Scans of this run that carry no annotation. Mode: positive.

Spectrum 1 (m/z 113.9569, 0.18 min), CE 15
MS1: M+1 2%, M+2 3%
83.8478 100

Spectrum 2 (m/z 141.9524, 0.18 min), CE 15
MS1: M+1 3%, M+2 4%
81.9367 100

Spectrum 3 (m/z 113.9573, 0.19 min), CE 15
51.0346 100
57.9336 58
64.9219 32
65.8914 80
65.9964 90
72.8891 32
101.9358 70
111.9548 40

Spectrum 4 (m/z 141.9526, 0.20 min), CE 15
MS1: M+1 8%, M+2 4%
85.9399 100

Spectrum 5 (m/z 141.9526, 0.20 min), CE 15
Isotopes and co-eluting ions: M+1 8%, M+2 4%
122.0150 100

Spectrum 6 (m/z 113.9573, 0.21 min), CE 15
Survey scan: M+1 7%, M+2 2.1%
57.9073 42
97.9819 53
104.9471 64
111.0706 100

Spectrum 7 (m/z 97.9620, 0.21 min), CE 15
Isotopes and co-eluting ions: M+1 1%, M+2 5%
84.6644 100

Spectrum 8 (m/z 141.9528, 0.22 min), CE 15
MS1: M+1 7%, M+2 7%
100.9250 62
104.0025 49
104.0683 48
104.2176 52
107.8097 100

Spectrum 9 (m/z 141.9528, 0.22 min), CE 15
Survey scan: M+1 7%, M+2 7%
98.4800 35
102.0085 100

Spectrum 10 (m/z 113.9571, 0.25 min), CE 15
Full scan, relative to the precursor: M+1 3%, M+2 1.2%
50.9575 56
61.0453 51
62.0873 25
76.9986 100

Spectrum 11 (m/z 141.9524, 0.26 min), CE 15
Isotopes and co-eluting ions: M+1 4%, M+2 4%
84.9535 82
88.3736 49
104.0042 100

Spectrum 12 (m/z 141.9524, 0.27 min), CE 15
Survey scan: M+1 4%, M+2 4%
104.0019 100
109.1321 59

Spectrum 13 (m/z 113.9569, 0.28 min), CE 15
100.9583 12
103.0657 23
105.0120 100
111.0735 15

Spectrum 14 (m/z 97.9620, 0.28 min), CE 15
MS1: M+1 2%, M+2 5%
97.1151 100

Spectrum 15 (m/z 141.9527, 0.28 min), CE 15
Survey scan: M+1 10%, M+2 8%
62.9735 83
102.0055 86
103.9463 100
103.9560 54
104.0021 97

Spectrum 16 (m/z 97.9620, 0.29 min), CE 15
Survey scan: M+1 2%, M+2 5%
61.5345 100

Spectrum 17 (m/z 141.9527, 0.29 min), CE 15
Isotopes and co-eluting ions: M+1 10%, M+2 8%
100.9366 100
102.0061 50
127.0233 36

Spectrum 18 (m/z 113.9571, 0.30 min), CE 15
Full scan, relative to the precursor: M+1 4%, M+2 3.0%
51.5574 31
67.0597 56
71.1908 29
97.6776 69
106.7142 100
107.4055 60

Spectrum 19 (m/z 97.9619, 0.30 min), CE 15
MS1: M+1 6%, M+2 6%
57.3810 100
78.6841 93

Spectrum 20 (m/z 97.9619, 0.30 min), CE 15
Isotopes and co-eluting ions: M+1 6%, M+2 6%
56.8963 100

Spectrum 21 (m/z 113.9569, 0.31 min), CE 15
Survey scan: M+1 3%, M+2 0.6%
53.6886 38
64.3321 29
66.7968 14
79.5437 15
83.3781 20
98.1642 100
100.0314 34
105.2146 36
107.5689 39

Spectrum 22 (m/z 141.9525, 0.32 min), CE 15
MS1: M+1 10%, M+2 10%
104.0006 100
104.9484 67

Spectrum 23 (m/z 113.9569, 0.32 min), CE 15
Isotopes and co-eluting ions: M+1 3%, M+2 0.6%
100.9478 100

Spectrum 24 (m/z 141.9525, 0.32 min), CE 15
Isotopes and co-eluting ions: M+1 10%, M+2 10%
100.9487 37
102.0053 37
104.0004 100

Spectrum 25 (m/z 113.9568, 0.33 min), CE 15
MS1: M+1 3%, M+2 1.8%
56.5334 95
69.9619 79
71.2373 61
75.7712 100
88.8037 29
92.5005 33
103.9685 44

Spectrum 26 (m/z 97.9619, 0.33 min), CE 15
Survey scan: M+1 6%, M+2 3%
71.2090 100

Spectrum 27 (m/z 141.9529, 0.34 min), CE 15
141.0640 100

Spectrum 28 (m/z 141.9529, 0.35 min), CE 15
104.0021 100

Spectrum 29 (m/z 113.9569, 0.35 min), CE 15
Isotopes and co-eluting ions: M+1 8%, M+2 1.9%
51.6177 23
60.6260 45
67.9547 60
73.7991 53
81.0811 59
90.3908 65
92.1487 100
97.2974 24
98.9253 21
105.4782 29
107.8268 20

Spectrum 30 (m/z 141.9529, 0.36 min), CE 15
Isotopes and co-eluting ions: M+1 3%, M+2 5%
100.9443 100
102.0061 82

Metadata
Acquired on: Waters SYNAPT G2-S
